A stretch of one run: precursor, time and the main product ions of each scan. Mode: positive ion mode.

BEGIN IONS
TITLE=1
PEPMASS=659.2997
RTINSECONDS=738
145.1039 64
175.1673 29
177.1142 32
177.1354 34
178.1342 34
278.2512 38
301.1467 62
301.2058 30
303.2372 44
335.0609 31
335.2698 85
377.2756 44
381.3034 48
382.2998 56
454.3693 32
463.2980 30
550.3784 28
583.2563 35
637.3323 54
639.3226 66
657.4198 59
659.2978 999
END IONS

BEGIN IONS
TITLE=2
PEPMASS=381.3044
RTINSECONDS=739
95.0515 158
107.0889 234
113.0616 229
118.0902 175
124.1193 107
131.0850 107
133.1045 178
154.9944 153
155.0186 122
158.9978 156
172.9921 238
179.0134 120
198.9992 122
202.9811 126
211.0072 175
221.1644 117
240.2047 115
257.1797 112
285.3014 110
303.2741 207
361.1846 140
381.3062 999
END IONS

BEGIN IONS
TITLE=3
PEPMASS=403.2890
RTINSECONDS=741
109.0680 48
137.0623 999
138.0660 196
151.0779 50
163.0785 70
177.0949 268
178.0963 59
191.1093 164
403.2870 68
END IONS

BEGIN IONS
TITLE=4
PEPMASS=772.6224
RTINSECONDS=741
121.0662 96
135.1219 104
145.1008 92
161.1382 122
164.1092 115
178.1224 112
255.2146 590
256.2139 100
396.2702 96
403.2880 326
404.2880 112
473.3543 87
555.4879 127
665.5616 194
694.5922 362
695.5910 180
712.5982 999
713.5963 679
714.6086 100
754.6060 207
755.6168 172
772.6207 749
END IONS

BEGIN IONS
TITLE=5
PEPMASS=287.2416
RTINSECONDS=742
95.0861 217
105.0722 204
107.0856 195
109.1036 235
117.9636 193
123.1227 304
135.0836 256
135.1218 326
143.0909 180
147.0839 274
147.1199 449
149.0979 208
151.1152 180
161.1389 206
185.1355 234
203.1486 260
220.8752 223
231.1743 188
240.8794 182
269.2290 188
285.2249 190
287.2405 999
END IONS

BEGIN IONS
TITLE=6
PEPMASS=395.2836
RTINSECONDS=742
131.0025 243
155.0408 264
156.9839 352
158.9994 531
167.0420 290
170.9983 817
173.0127 949
174.9934 999
176.9916 356
181.0529 242
184.9879 275
185.0149 410
187.0296 350
189.0089 880
191.0068 479
199.0301 280
201.0195 287
209.0846 362
313.1716 423
315.1624 363
331.1842 431
395.2803 368
END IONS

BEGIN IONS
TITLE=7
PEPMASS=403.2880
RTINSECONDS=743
109.0669 58
137.0626 999
138.0657 83
151.0770 79
163.0779 130
177.0932 333
178.0966 68
191.1104 130
192.1132 44
403.2873 132
END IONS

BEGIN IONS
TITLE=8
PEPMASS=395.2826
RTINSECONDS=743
116.9775 316
131.0025 280
140.0022 225
143.0022 222
145.0180 221
158.9967 532
170.9985 515
172.9922 343
173.0145 512
174.9940 999
176.9895 256
181.0535 264
184.9897 300
185.0139 413
189.0104 551
191.0051 331
199.0055 229
199.0277 313
313.1676 349
331.1819 316
349.1926 304
395.2823 309
END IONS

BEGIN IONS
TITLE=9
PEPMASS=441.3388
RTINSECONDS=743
105.0693 163
133.1043 254
135.1185 266
136.1193 178
147.1195 211
149.1007 361
158.0371 583
163.1470 295
175.1535 216
177.1704 243
189.1672 677
191.1804 238
197.0666 156
199.0731 278
201.1651 343
203.1806 171
205.1984 173
207.1751 535
217.1955 240
219.1798 629
305.2868 202
441.3369 999
END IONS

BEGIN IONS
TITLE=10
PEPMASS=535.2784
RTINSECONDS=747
431.1079 23
435.2612 22
461.2402 22
463.2958 31
464.2962 22
476.2651 58
477.2632 23
486.2061 21
500.2271 48
501.2354 26
505.2661 25
506.2347 19
506.2637 38
507.2815 57
508.2840 25
515.2526 284
516.2557 99
517.2588 40
518.2363 20
533.2619 224
533.3834 25
535.2787 999
END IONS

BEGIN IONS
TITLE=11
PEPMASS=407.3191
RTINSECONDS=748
66.9427 140
107.0864 247
116.9702 140
123.1156 145
137.0695 156
137.9532 143
151.0998 138
167.0882 240
169.0303 138
187.1564 143
191.1086 256
207.1734 154
232.0700 145
249.8460 159
250.1813 206
261.1790 161
304.2770 161
306.3018 152
325.0962 152
405.1993 227
405.3468 181
407.3185 999
END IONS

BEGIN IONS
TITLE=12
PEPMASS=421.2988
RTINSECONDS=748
103.9847 138
109.0640 125
112.9910 124
136.0549 216
137.0630 345
138.0710 171
143.0895 124
157.0208 147
169.0234 216
173.1338 122
177.0940 214
183.0340 127
189.0866 133
197.0657 133
234.9983 134
275.2377 136
295.1948 166
361.2671 136
381.3011 157
401.3363 308
402.3573 166
421.2966 999
END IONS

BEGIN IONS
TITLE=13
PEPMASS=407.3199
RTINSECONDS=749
105.0746 113
109.1015 175
113.0035 158
120.0866 108
121.1060 130
133.9829 130
145.0725 129
146.0053 125
158.1990 129
169.0262 175
178.1206 115
181.0935 158
221.1770 202
228.0379 122
249.1807 115
253.1785 122
323.2893 113
324.3051 130
355.2061 122
404.9455 120
405.3029 221
407.3177 999
END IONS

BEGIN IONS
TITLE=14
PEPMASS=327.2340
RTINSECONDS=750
95.0889 165
97.1095 104
98.1012 90
107.0846 80
110.9760 103
115.9707 84
121.1038 80
122.0638 95
137.0674 80
141.1301 87
149.1371 220
150.1316 133
151.1685 107
153.1669 83
159.1171 137
174.0585 98
174.8672 87
216.9014 94
291.3120 90
308.1559 90
325.2230 144
327.2330 999
END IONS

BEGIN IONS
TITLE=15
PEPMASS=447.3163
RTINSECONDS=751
108.0840 135
110.1068 131
136.1221 128
137.0670 137
138.0698 133
149.1009 680
151.0786 706
161.0647 166
163.1160 210
165.0942 999
166.0987 198
180.0813 128
189.0981 144
190.1035 126
191.1100 254
205.1251 258
289.2160 149
300.1588 145
379.2856 321
387.3004 184
411.3633 174
447.3124 971
END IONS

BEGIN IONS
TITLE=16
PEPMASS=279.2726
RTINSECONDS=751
91.0545 92
93.0730 112
95.0854 97
108.0702 97
111.1228 97
127.0843 124
127.9934 85
134.1017 86
143.0875 104
149.0267 999
150.0299 88
151.0269 86
167.0424 95
175.1540 89
193.0298 95
194.0530 110
197.1413 92
200.0886 122
204.0217 110
212.1547 104
266.0952 88
279.2730 91
END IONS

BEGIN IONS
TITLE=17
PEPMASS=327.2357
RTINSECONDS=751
95.0851 135
109.1079 97
110.1026 102
111.0809 106
121.0645 101
151.1149 91
153.0441 99
161.1370 130
175.0462 116
185.0040 107
189.1254 97
194.2007 102
201.0323 97
215.8929 92
217.1857 101
227.1820 102
228.8995 106
235.8895 124
261.2536 94
310.2394 106
325.1724 92
327.2342 999
END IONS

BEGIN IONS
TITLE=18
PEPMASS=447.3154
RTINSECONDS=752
108.0885 54
121.1070 66
135.1171 60
138.1445 44
149.0965 128
150.0680 56
151.0787 488
163.1192 69
165.0924 253
173.0946 47
175.0747 70
191.1096 73
192.1124 56
195.1701 46
201.1214 54
205.1229 45
223.1102 66
237.1638 52
264.9512 44
385.3617 51
387.2861 66
447.3138 999
END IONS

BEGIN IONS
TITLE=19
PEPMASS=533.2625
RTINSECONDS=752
433.2096 123
434.2521 153
435.2594 444
436.2661 272
437.2764 363
447.2235 419
448.2278 128
449.2402 378
461.2403 205
462.2482 131
463.2575 202
463.2873 172
465.3102 84
506.2379 212
507.2839 999
508.2652 302
509.2994 872
515.2520 192
516.2543 69
517.2631 82
520.2545 117
533.2639 355
END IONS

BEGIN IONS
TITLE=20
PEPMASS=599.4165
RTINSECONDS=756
97.0684 101
113.0973 416
115.0874 120
131.0916 52
133.1044 51
143.0851 53
145.1083 67
155.1089 999
156.1123 219
157.1083 49
159.0822 72
171.1215 70
173.1346 52
181.1049 47
219.1768 60
221.1542 47
237.1971 51
321.2168 52
339.2231 58
596.5588 58
597.4304 72
597.5365 65
END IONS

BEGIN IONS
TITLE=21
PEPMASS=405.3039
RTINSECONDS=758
135.1187 63
137.0652 29
159.1209 46
164.1056 30
215.1073 30
239.0442 33
267.0701 31
288.6813 37
293.0818 31
303.2619 44
321.2263 32
327.2250 42
339.2300 32
339.2863 32
360.3288 159
361.3288 65
365.7423 30
385.3360 41
386.3473 36
403.2877 61
403.3362 32
405.3035 999
END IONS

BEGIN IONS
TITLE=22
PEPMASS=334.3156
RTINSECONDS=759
95.0920 105
98.0728 133
109.1046 125
112.0775 98
123.0844 128
126.0957 132
128.1044 99
133.1018 139
135.1213 96
137.1347 97
140.1098 122
149.1329 101
152.1121 102
154.1267 98
156.1378 125
166.1248 197
179.1465 95
261.2248 144
278.2488 108
279.2491 100
332.2893 96
334.3148 999
END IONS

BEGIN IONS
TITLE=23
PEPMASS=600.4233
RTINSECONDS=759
109.1035 465
110.1069 163
113.0987 418
115.0904 213
133.1033 172
145.1037 228
155.1093 999
156.1155 194
157.1022 206
160.0908 426
169.1048 176
171.1187 238
181.1240 167
195.1410 154
197.1366 214
199.1561 150
219.1187 193
221.1548 555
223.1519 175
351.3066 153
369.3181 164
520.3594 142
END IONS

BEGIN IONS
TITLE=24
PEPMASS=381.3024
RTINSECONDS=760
131.0024 374
140.9954 263
143.0015 250
152.9973 206
153.0220 199
155.0034 208
157.0176 222
167.0140 220
167.0383 189
170.9975 623
172.9921 243
174.9923 742
181.0539 203
184.9893 325
185.0131 999
187.0071 225
189.0079 709
191.0057 350
199.0067 278
199.0291 637
203.0219 260
213.0428 246
END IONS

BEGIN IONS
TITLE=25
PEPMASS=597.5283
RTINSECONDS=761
109.1038 339
113.0988 506
115.0887 736
116.0737 404
133.1015 204
145.1042 227
155.1077 999
157.1026 240
160.0911 288
165.0951 252
167.0851 215
185.1365 195
203.1468 216
211.1498 265
221.1557 374
299.2005 231
312.2090 215
351.3051 627
369.3107 292
595.4407 261
595.5569 522
597.5311 431
END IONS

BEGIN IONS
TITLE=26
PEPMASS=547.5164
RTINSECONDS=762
125.0987 121
165.0950 999
166.0944 146
189.1684 168
320.0762 122
362.2188 157
445.1143 155
449.3544 168
451.3722 130
475.2342 135
476.2347 233
477.2693 371
478.2443 128
478.2826 258
503.2454 202
504.2588 136
505.2657 210
521.2518 213
522.2644 122
523.2802 124
529.5090 141
545.3954 227
END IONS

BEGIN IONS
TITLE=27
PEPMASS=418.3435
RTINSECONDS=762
105.0703 182
109.1054 194
120.0844 251
135.1209 176
136.0560 196
137.0622 783
138.0623 254
147.1204 243
151.0766 546
159.1172 249
161.1356 999
162.1370 324
177.0936 575
185.0114 431
195.0670 177
255.2131 843
256.2159 191
273.2236 988
274.2298 444
339.1829 246
354.1984 200
418.3454 390
END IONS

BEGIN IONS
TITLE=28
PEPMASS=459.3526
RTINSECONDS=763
137.0984 60
149.0977 105
163.1129 80
164.0852 43
165.0935 999
166.0968 100
175.1138 48
177.0938 100
191.1096 95
203.1099 61
203.1469 53
205.1242 153
217.1253 49
231.1419 55
245.1586 44
413.3517 94
414.3496 46
END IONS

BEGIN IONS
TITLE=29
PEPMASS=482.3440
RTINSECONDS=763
131.0013 88
186.0663 147
227.1068 133
266.9550 75
280.9418 75
288.9793 83
292.9807 77
296.9684 90
304.9763 75
306.9722 85
308.9681 90
312.0123 76
314.0063 103
319.2622 350
320.2702 92
335.0278 117
347.0189 79
353.0478 77
381.0442 87
411.2366 76
480.3655 73
482.3402 999
END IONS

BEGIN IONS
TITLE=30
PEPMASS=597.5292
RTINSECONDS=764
115.0885 426
119.0868 183
133.1004 266
145.1029 264
147.0817 271
159.1174 176
165.0931 337
181.1218 240
203.1470 356
221.1557 999
247.1736 209
299.2058 190
325.2185 177
340.2415 409
351.3064 318
352.2461 276
352.2968 317
427.2845 255
440.2961 323
520.3599 234
595.5566 175
597.5264 335
END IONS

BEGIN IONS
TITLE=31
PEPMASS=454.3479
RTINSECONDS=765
105.0698 28
111.0427 28
118.0906 28
119.0169 28
123.1198 27
133.1073 29
143.0701 30
161.1371 43
165.0913 43
172.0514 328
173.0586 67
174.0752 32
190.0607 42
193.1008 28
195.1836 27
222.1251 38
253.1429 27
305.2863 121
306.2870 61
364.1393 27
437.3412 28
454.3456 999
END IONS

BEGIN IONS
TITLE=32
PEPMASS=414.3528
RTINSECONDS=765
123.0834 77
151.0782 999
152.0802 154
161.1338 90
165.0935 46
177.0938 56
191.1095 247
192.1129 59
205.1242 61
273.2252 75
END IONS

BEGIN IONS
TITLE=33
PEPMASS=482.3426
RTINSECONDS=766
146.0288 110
153.9965 115
165.0872 145
205.0556 143
227.1105 182
252.9326 116
260.9519 146
268.9313 103
272.9830 102
282.9780 111
298.9921 105
304.9885 123
314.9977 142
319.2668 319
320.2692 126
326.0150 115
344.1472 106
358.0151 103
366.0497 102
403.0555 164
405.0787 123
482.3468 999
END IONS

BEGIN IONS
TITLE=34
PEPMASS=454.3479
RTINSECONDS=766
119.0873 31
152.0828 31
155.0048 29
165.0006 35
172.0524 216
173.0557 55
174.0700 41
185.1290 52
189.0865 31
203.1163 40
208.1673 30
214.0897 35
219.0139 31
219.1080 30
283.1088 29
305.2843 207
318.2438 33
342.1629 29
413.3843 32
441.3232 35
452.3359 34
454.3476 999
END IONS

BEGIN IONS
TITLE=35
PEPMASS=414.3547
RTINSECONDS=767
123.0833 84
151.0782 999
152.0809 168
161.1342 58
165.0935 80
176.0898 58
177.0942 120
191.1089 355
192.1139 48
255.2131 63
273.2225 81
END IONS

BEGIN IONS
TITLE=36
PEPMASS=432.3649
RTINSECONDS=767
109.1020 41
122.0721 44
123.0801 41
135.0831 102
149.1015 43
150.0703 241
151.0782 999
152.0839 239
163.0782 62
163.1125 51
164.0843 60
175.0764 70
176.0809 41
177.0941 69
189.0899 63
189.1346 43
191.1098 281
192.1127 52
205.1254 123
414.3556 733
415.3600 287
416.3631 46
END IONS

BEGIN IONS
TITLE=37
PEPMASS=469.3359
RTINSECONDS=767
84.0385 92
145.0099 83
149.0980 110
161.1290 133
174.9948 82
185.0602 82
187.0393 999
188.0419 185
188.0731 115
191.0404 77
203.0372 85
205.1026 101
213.1032 95
221.1577 121
259.1238 83
275.1123 81
306.2878 103
321.2511 92
384.2594 82
390.2249 88
466.3448 156
467.3676 126
END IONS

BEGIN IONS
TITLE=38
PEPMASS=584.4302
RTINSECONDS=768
109.1037 999
119.0881 392
125.0992 205
131.0885 204
133.1032 295
135.1195 234
145.1031 560
147.1201 249
157.1028 386
159.1193 285
169.1030 258
171.1181 356
173.1347 225
175.1511 357
195.1193 232
197.1341 379
201.1677 258
209.1349 283
211.1500 209
221.1530 392
223.1481 270
584.4312 210
END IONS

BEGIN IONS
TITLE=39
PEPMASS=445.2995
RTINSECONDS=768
95.0908 54
97.0682 51
97.1054 51
119.0921 87
137.1009 64
147.0854 55
149.0982 79
151.0764 61
165.0940 515
166.1004 54
177.0871 65
185.1196 54
203.1112 54
205.1293 120
205.2017 59
303.2748 115
376.2901 54
385.2793 174
386.2829 57
426.3525 72
443.3604 61
445.2992 999
END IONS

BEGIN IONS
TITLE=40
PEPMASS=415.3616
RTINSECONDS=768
95.0887 55
123.0817 75
147.1143 45
151.0781 999
152.0807 134
161.1358 67
165.0965 53
177.0938 144
191.1100 272
192.1112 49
205.1254 77
273.2268 118
END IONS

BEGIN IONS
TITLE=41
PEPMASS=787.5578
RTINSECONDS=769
122.1052 75
123.0471 80
174.0739 73
184.0756 194
193.1424 79
197.0795 84
251.1829 73
253.1652 82
265.1451 73
308.2704 80
343.2557 73
365.2057 79
369.2173 73
379.2844 73
383.2122 72
395.2637 150
405.3173 142
406.3293 73
456.3423 81
784.5796 75
785.4161 91
787.5586 999
END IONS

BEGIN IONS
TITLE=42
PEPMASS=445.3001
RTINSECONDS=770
94.0198 66
95.0887 82
133.1052 68
135.9594 64
137.0617 103
137.0993 67
147.1192 65
149.0988 65
161.1020 68
165.0926 395
171.1152 69
186.0729 69
191.1119 101
195.0755 67
205.1185 102
206.1189 64
250.7327 66
332.4088 69
365.2520 70
385.2740 170
386.2718 91
445.2985 999
END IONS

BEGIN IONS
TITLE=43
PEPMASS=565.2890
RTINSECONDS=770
145.0890 72
154.8984 53
189.2041 57
276.9522 61
375.2846 51
401.2495 50
405.0826 50
423.1028 59
461.2369 73
462.2314 51
463.3347 50
464.2178 63
477.2446 77
489.2834 62
505.2621 56
515.2551 128
539.2898 54
547.2771 156
549.2874 52
549.4363 57
563.4428 72
565.2891 999
END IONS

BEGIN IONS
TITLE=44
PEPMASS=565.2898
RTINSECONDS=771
139.1276 47
184.1341 51
211.0945 43
235.1692 66
247.2435 49
252.9253 43
311.2165 43
314.9976 59
339.2570 69
404.0897 44
408.2360 52
449.1945 53
477.2579 49
504.2632 50
505.2632 62
515.2527 76
516.2420 65
533.2574 43
537.2896 52
547.2783 121
550.2685 55
565.2895 999
END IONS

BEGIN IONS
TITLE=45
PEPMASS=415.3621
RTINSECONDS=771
95.0877 40
151.0787 999
152.0802 145
159.1205 50
161.1339 82
165.0929 76
176.0839 45
177.0932 74
191.1100 342
205.1251 50
273.2242 80
END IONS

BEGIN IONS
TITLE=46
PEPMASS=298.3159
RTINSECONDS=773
102.0938 140
105.0721 80
107.0907 86
109.1056 79
117.0735 180
125.0975 160
131.0909 79
135.1258 81
145.1025 91
147.1242 87
159.0124 79
164.1771 88
165.0978 77
171.1284 80
181.1442 79
187.1647 79
214.2251 93
215.1396 85
223.1579 125
227.7512 87
296.1596 79
298.3162 999
END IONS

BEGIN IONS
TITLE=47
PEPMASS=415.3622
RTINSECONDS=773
105.0741 66
119.0887 42
123.0839 90
145.0995 41
147.1194 51
151.0782 999
152.0811 56
159.1171 65
161.1362 56
162.1358 41
163.1146 41
165.0942 74
177.0961 52
178.1061 43
191.1077 259
205.1254 111
255.2173 96
273.2245 117
END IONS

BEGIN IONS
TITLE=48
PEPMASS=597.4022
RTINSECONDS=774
105.0720 217
107.0892 328
109.1032 270
119.0876 428
133.1031 239
135.1192 301
145.1027 388
147.1195 999
157.1047 448
159.1188 305
165.0935 262
171.1189 413
173.1360 399
183.1191 261
185.1339 256
189.1299 195
195.1189 188
197.1369 232
201.1297 253
209.1354 204
211.1507 277
221.1573 350
END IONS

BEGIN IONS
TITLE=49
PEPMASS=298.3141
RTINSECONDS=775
105.0733 143
109.1009 98
117.0737 125
119.0879 131
142.0773 94
143.0922 196
145.1054 213
155.0927 131
157.1027 118
159.1191 159
168.0893 109
169.1048 124
172.1259 114
173.1337 90
174.1018 134
180.0970 133
185.1320 99
199.1530 118
230.8778 90
233.9065 108
245.1803 89
298.3149 999
END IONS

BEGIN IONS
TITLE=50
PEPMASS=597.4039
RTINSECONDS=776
107.0896 197
109.1042 169
119.0875 335
133.1039 229
135.0831 160
135.1191 191
143.0870 154
145.1026 199
147.1196 999
155.1098 163
157.1038 300
159.1199 220
161.1363 217
169.1039 165
171.1195 194
173.1349 407
195.1185 204
197.1342 284
201.1308 234
209.1356 232
215.1486 162
221.1569 162
END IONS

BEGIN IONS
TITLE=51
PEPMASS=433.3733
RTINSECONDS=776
111.0451 54
123.0847 103
150.0705 82
151.0779 999
152.0817 104
165.0915 79
167.0704 47
177.0935 59
178.1002 51
191.1094 179
192.1123 43
205.1236 91
216.1373 69
375.2067 60
414.3514 66
417.2700 43
433.3695 83
END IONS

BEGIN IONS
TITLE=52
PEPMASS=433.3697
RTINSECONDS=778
113.0027 68
131.0873 72
151.0778 999
152.0820 149
153.0869 59
157.1021 66
163.1171 71
165.0926 81
165.1694 56
166.0954 56
169.0369 126
177.0918 54
189.0875 56
189.1251 50
191.1092 147
205.1281 64
375.2063 66
414.3571 49
417.2573 80
418.2735 51
418.3668 51
433.3636 76
END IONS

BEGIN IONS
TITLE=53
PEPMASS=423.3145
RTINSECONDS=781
107.0967 157
142.9957 186
146.1179 155
149.1402 181
154.0066 155
161.1348 247
165.0900 310
167.0419 175
169.0130 203
171.1387 153
174.9912 343
184.9911 227
196.9959 151
215.1772 146
260.0782 149
296.0806 157
309.1960 162
322.2495 179
326.8223 264
376.3211 157
421.2356 214
423.3161 999
END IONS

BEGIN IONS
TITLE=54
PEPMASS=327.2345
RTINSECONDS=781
91.0580 106
107.0905 95
115.9675 169
116.9742 90
187.2271 104
192.8716 234
202.8643 106
210.0040 109
210.8871 113
215.8949 181
220.8641 110
221.1814 90
230.8593 104
231.8762 151
233.9275 100
235.8984 94
238.8822 159
240.8710 106
243.8828 131
245.8934 95
325.2215 216
327.2316 999
END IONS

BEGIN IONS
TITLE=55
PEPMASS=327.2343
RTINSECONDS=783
109.1057 126
115.9663 243
116.9768 158
135.1227 172
164.1543 144
175.0012 142
176.8626 149
181.1737 142
210.8896 183
215.8912 204
220.8739 192
228.8922 138
230.8682 126
233.9033 197
238.8887 183
243.8978 154
261.8983 208
268.1740 131
283.1695 126
285.2270 135
325.2208 167
327.2344 999
END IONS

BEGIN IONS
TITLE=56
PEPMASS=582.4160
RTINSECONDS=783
115.0585 59
119.0834 58
131.0883 68
145.1019 73
157.1027 69
158.1106 54
159.1174 95
169.1107 62
173.1358 81
175.1463 56
183.1206 72
185.1373 53
187.1487 67
197.1400 63
213.1723 53
222.1398 59
233.1313 69
241.1610 60
271.1472 58
286.1362 132
299.1431 999
300.1434 102
END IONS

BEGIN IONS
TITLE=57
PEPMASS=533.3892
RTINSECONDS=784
389.3105 45
407.3207 999
408.3233 295
409.3237 73
533.3871 250
END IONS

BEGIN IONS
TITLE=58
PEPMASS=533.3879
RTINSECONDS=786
191.0215 42
213.0919 41
389.3050 145
390.3106 45
407.3192 999
408.3228 315
515.3845 44
530.2386 51
531.2452 160
533.3906 120
END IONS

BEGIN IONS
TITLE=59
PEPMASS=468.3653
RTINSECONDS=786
121.1037 62
122.1120 57
141.1845 71
156.9861 81
157.1000 60
165.0929 94
174.0637 57
175.8990 57
178.0091 67
186.0702 223
186.1436 76
187.0370 111
187.0754 65
201.0067 58
212.2368 59
221.0516 66
285.1028 62
305.2872 143
307.2039 62
398.2016 65
466.3309 90
468.3655 999
END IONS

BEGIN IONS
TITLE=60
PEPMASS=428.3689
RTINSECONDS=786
137.0985 80
165.0940 999
166.0966 162
205.1263 110
END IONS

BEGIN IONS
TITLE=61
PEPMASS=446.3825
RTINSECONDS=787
109.1064 40
136.0948 48
137.0994 55
149.0990 114
163.1133 99
164.0849 161
165.0937 999
166.0978 154
177.0945 168
178.0965 49
189.0944 55
191.1102 84
203.1105 112
205.1252 201
217.1299 46
219.1401 50
231.1412 46
427.3624 56
428.3708 382
429.3766 124
END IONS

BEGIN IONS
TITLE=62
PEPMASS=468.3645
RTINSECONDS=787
147.0712 72
148.0829 61
161.1275 68
162.9163 64
185.1361 73
186.0670 199
187.0737 63
190.0776 77
199.0072 61
199.0386 68
227.0138 65
256.1537 67
282.9628 68
305.2896 223
320.3117 63
329.1844 60
339.1834 138
406.3425 63
431.9038 80
466.3836 64
466.5429 80
468.3648 999
END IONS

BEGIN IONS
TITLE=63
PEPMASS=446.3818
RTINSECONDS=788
135.0834 40
137.0975 56
149.0972 65
152.0865 59
163.1146 58
164.0860 190
165.0939 999
166.0970 147
175.1109 47
177.0940 64
189.0938 89
189.1307 42
191.1101 58
203.1091 81
204.1156 54
205.1252 168
206.1310 51
219.1410 57
231.1427 75
427.3608 42
428.3705 291
429.3733 123
END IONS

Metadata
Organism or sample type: Homo sapiens
Instrument: maXis
Study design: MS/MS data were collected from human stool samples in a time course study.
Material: stool
Method: maXis instrument, MS/MS
Data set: Human Stool Study from Human Stool
Keywords: Human, Time Course, Stool
MassIVE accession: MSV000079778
